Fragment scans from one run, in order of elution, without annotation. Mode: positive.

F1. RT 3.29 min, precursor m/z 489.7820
86.0951 14
173.1260 27
203.1071 15
215.1416 15
229.1544 61
233.1294 13
306.1170 18
326.2062 100
340.1609 32
453.2357 26

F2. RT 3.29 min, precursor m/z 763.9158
198.1230 24
215.1371 100
226.1152 17
302.1850 17
316.1751 19
340.1596 35
453.2475 29
488.2791 17
664.8660 18
763.9251 27

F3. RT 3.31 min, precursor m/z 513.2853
171.1475 14
173.1275 7
195.1093 6
199.1403 29
215.1332 5
217.1326 10
245.1122 100
246.1109 19
342.1798 10
343.1862 5

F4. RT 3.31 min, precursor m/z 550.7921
116.0690 9
136.0758 8
230.1116 100
231.1105 6
235.1413 14
245.1268 6
252.1331 8
263.1369 12
337.2248 17
365.2199 8

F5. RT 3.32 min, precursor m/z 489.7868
183.1476 14
198.1218 12
217.1021 17
226.1320 14
229.1529 37
235.1482 20
263.1474 21
326.2059 100
453.2394 20
470.2578 13

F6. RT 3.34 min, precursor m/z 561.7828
136.0752 45
217.1340 38
230.1118 39
235.1434 100
245.1283 29
263.1373 77
359.2003 20
430.7197 37
431.2082 20
561.7821 20

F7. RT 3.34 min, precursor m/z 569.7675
136.0780 52
209.0848 55
292.1290 52
363.1783 58
398.1810 47
441.2250 100
476.2235 78
516.2268 51
562.2573 44
569.7609 52

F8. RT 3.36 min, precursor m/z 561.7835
136.0733 28
217.1313 40
230.1133 56
235.1428 100
263.1391 74
264.1418 17
359.2047 21
430.7146 26
527.2918 18
561.7755 12

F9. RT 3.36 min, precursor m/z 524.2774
126.0526 23
171.1493 100
199.1441 93
245.1059 30
296.1930 19
425.2157 55
426.2136 23
449.2507 20
480.2591 19
508.2515 42

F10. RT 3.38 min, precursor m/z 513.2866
171.1466 33
245.0801 7
245.1149 100
246.1145 17
296.1738 6
342.1751 10
359.2165 7
427.2723 9
455.2654 12
472.3045 6

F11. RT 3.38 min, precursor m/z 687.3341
212.1021 16
229.1541 100
230.1505 22
238.1174 12
288.1187 27
423.2258 18
440.2499 79
441.2551 11
534.2166 14
685.3561 14

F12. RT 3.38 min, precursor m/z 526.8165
171.1107 13
171.1468 11
183.1430 13
229.1514 100
230.1572 25
302.1476 10
376.2298 9
425.2047 10
523.3430 11
526.8232 21

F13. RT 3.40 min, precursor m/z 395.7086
183.1470 32
202.1142 24
218.1510 30
229.1519 100
230.1563 47
245.1415 30
251.1471 26
261.1223 65
262.0402 25
342.1718 29

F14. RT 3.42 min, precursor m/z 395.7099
86.0993 23
136.0748 48
155.0813 24
229.1537 100
245.1254 77
261.1245 27
273.1181 28
302.1038 20
356.2026 22
383.2274 49

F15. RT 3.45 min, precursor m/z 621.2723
201.1252 29
247.9450 36
287.9576 28
290.9452 21
351.9642 21
393.9666 35
417.1633 28
540.0020 32
619.2543 24
621.2680 100

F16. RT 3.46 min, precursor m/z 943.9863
213.1182 14
229.1506 8
263.1244 14
282.0746 8
332.1549 11
527.3118 20
549.1614 10
654.7474 12
675.3000 8
943.9783 100

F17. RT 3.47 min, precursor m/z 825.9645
226.1294 29
322.2157 25
454.2190 36
464.2321 25
529.1880 27
605.2292 29
652.2253 27
695.9448 25
746.2321 30
825.9707 100

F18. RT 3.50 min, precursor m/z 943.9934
209.0923 19
217.1375 14
364.1174 13
418.7356 13
454.2448 14
479.1678 14
510.2545 14
519.2224 16
940.5176 16
943.9949 100

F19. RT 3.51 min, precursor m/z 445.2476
136.0782 29
155.0809 36
217.1365 47
229.1532 100
235.1441 66
245.1225 32
263.1442 51
383.2271 53
399.2084 51
400.2054 38

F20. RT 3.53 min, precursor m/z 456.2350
136.0736 16
229.1520 13
235.1442 100
236.1496 29
245.1344 11
263.1360 98
264.1327 14
292.1295 22
421.1905 9
439.1866 20

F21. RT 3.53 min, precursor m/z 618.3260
136.0750 33
185.1668 76
213.1577 59
217.1335 28
230.1113 100
359.2115 32
376.2213 26
519.2457 26
603.3240 65
616.3086 25

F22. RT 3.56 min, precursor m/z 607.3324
213.1640 5
230.1119 100
231.1131 14
232.1230 5
252.1369 8
337.2291 11
365.2127 11
376.2133 8
380.1851 6
594.3297 14

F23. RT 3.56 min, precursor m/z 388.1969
171.1495 100
172.1445 26
199.1205 20
199.1444 75
208.0445 19
262.0239 22
265.1906 23
313.0674 28
370.1539 41
386.1997 22

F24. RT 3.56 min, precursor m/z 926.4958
247.9366 8
464.2154 12
565.9656 8
677.9678 13
678.9677 10
789.9946 13
791.0005 14
922.0108 100
923.0126 100
924.0203 36

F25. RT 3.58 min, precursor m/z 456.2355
136.0758 25
235.1412 100
236.1530 15
263.1376 81
264.1393 13
290.1079 11
325.1699 9
393.1839 10
405.2095 14
439.1947 16

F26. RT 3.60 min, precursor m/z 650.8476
183.1452 7
201.1206 8
230.1123 100
231.1155 24
245.1340 8
300.1888 29
337.2220 18
365.2180 8
463.2556 19
594.3120 9

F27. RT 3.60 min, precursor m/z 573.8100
171.1497 79
197.0994 43
199.1412 86
229.1551 100
344.1888 25
411.1997 25
474.7450 62
495.2805 24
496.2751 24
506.2943 30

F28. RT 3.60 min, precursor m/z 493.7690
116.0708 100
183.1521 26
217.1394 14
252.1346 21
263.1409 35
337.2174 16
351.2078 16
360.1924 15
365.2238 29
480.2656 17

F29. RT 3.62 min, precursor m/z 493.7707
116.0697 100
174.0252 8
229.1529 15
235.1435 17
245.1290 13
263.1359 15
273.1215 9
302.1287 8
365.2204 11
480.2780 9

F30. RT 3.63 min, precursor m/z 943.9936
158.9014 12
279.1040 8
365.2090 8
526.1290 7
530.3062 8
592.3124 7
668.7021 9
677.4169 9
939.4464 11
943.9879 100

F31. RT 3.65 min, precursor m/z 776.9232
245.1140 81
246.1155 24
280.1657 17
296.1967 30
342.1890 16
397.2397 20
583.3135 16
584.3239 16
707.4048 18
725.4178 100

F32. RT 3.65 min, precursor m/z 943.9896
160.0747 22
196.0595 13
226.1167 15
309.1911 13
314.0485 13
421.1721 15
446.6725 14
545.2327 16
880.3170 19
943.9847 100

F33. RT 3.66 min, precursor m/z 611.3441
169.1368 10
197.1264 12
245.0690 4
245.1134 100
246.1135 13
296.1959 9
342.1783 7
373.1707 5
395.2636 12
396.2733 4

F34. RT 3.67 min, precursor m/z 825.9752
227.1588 16
249.9021 18
304.1686 20
337.9022 21
428.1345 16
439.2717 19
544.1998 23
593.2432 18
728.6786 23
825.9657 100

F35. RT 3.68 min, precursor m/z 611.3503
169.1308 17
195.1049 20
227.1063 21
245.1132 100
246.1158 33
268.1856 18
295.1414 20
395.2558 32
397.1757 17
523.1810 22

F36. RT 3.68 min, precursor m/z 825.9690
140.0645 23
217.1523 25
242.2020 17
263.8957 19
265.8963 24
429.9799 17
565.9557 25
659.2984 20
671.2422 29
825.9664 100

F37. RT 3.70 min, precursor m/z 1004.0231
171.1066 19
197.1257 13
229.1517 16
286.1747 18
323.8075 16
542.2964 13
613.7122 11
624.0725 14
943.9915 100
944.9775 27

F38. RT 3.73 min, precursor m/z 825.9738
132.1024 19
173.0778 18
245.8955 21
256.9579 18
263.9128 18
353.9125 17
388.1346 22
427.9429 18
543.1603 17
825.9678 100

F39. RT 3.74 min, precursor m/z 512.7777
87.1015 26
185.1631 100
190.0163 26
213.1606 97
229.1481 33
251.1292 26
376.1346 25
376.1964 30
383.2268 35
512.7827 27

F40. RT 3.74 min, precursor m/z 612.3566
171.1474 21
195.1100 40
199.1419 100
298.2126 30
342.1774 29
344.1785 41
355.1545 22
358.2093 22
456.2770 39
583.3021 26

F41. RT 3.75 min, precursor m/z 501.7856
136.0720 21
155.0822 25
185.1636 44
213.1568 69
229.1539 100
230.1574 23
245.1225 17
286.1708 18
376.2190 39
383.2223 46

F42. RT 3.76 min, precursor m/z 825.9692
211.1489 30
230.1134 53
247.1254 24
344.1765 44
345.1823 28
427.2782 27
584.3227 31
708.3917 28
725.4238 49
825.9618 100

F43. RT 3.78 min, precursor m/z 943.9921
199.1208 9
245.1230 10
507.6964 13
577.8655 11
640.3124 9
733.3242 10
754.2560 12
773.4841 9
809.5219 13
943.9874 100

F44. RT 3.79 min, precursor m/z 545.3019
116.0663 32
173.1244 29
201.1239 91
229.1542 100
235.1401 27
245.1301 34
300.1883 49
383.2271 87
384.2288 30
463.2500 28

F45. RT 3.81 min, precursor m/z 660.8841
197.1296 17
227.1039 23
296.1986 28
297.1986 9
342.1747 12
344.1792 100
345.1830 17
395.2579 19
396.2704 9
585.3182 13

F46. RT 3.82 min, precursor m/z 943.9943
200.1381 14
204.0848 14
215.1566 16
255.1117 23
365.2310 15
474.6663 13
623.2433 18
673.3239 13
732.2158 13
943.9879 100

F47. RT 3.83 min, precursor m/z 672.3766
155.0844 18
169.1336 47
197.1269 100
296.1952 60
329.2390 26
339.1324 22
344.1807 17
344.2087 18
366.1653 17
417.2406 23

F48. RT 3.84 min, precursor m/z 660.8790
199.1078 21
227.1008 15
245.1251 10
296.1919 19
314.1872 8
344.1811 100
345.1884 13
395.2670 54
472.2346 13
492.3204 10

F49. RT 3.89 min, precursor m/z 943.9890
217.1288 7
317.0764 11
337.0494 7
338.1157 9
384.1557 8
605.2951 7
653.3741 8
901.9471 8
906.9424 9
943.9995 100

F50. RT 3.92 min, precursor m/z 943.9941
304.1010 15
345.1075 11
428.1615 13
497.2868 12
516.1792 9
610.3394 12
723.4269 13
812.6556 13
917.0795 12
943.9874 100

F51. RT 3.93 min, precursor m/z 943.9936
245.1224 6
326.2065 7
424.1723 6
440.2443 9
617.2654 9
666.1693 7
712.2454 7
822.3100 8
829.9712 6
943.9866 100

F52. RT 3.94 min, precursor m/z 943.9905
183.1498 9
197.1348 10
233.0925 11
430.2273 9
444.8908 9
460.2567 9
516.2355 10
657.9600 14
940.4523 9
943.9839 100

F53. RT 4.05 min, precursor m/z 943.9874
308.1946 12
412.1639 10
428.2773 15
435.2322 13
545.9219 10
577.2405 11
597.8513 10
798.7596 17
916.8450 12
943.9969 100

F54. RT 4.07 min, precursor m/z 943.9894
211.1274 10
246.1331 9
344.1817 14
472.2688 9
493.1662 9
512.2139 11
576.3069 9
617.7756 10
643.7730 10
943.9863 100

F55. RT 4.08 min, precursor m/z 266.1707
97.1369 4
266.1687 100

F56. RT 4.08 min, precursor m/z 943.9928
308.1884 9
341.9213 9
473.2821 9
483.8069 9
527.2377 10
534.2632 9
604.3602 9
901.5083 10
940.9949 10
943.9830 100

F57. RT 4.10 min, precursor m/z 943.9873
102.8821 9
143.0721 8
255.1350 10
266.1809 9
331.1664 9
454.9302 9
489.8876 9
575.3243 8
889.4889 13
943.9933 100

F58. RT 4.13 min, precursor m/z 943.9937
159.0616 7
244.1387 11
357.7113 10
383.2304 8
408.2203 8
471.2408 7
602.2528 6
678.0012 6
938.4683 7
943.9938 100

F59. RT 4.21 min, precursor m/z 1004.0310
293.1572 7
351.9286 6
385.2363 8
621.2284 8
753.4567 7
933.3766 7
943.9095 12
943.9931 100
944.9832 11
945.0244 9

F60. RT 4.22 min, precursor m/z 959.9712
211.0244 19
243.2771 19
335.8839 30
461.4881 22
677.9841 19
693.9815 20
790.0546 22
791.0029 31
958.0049 18
959.9680 100

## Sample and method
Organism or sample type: Staphylococcus aureus
MS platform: maXis
Material: bacterial isolate extract
Clinical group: atopic dermatitis
Extract: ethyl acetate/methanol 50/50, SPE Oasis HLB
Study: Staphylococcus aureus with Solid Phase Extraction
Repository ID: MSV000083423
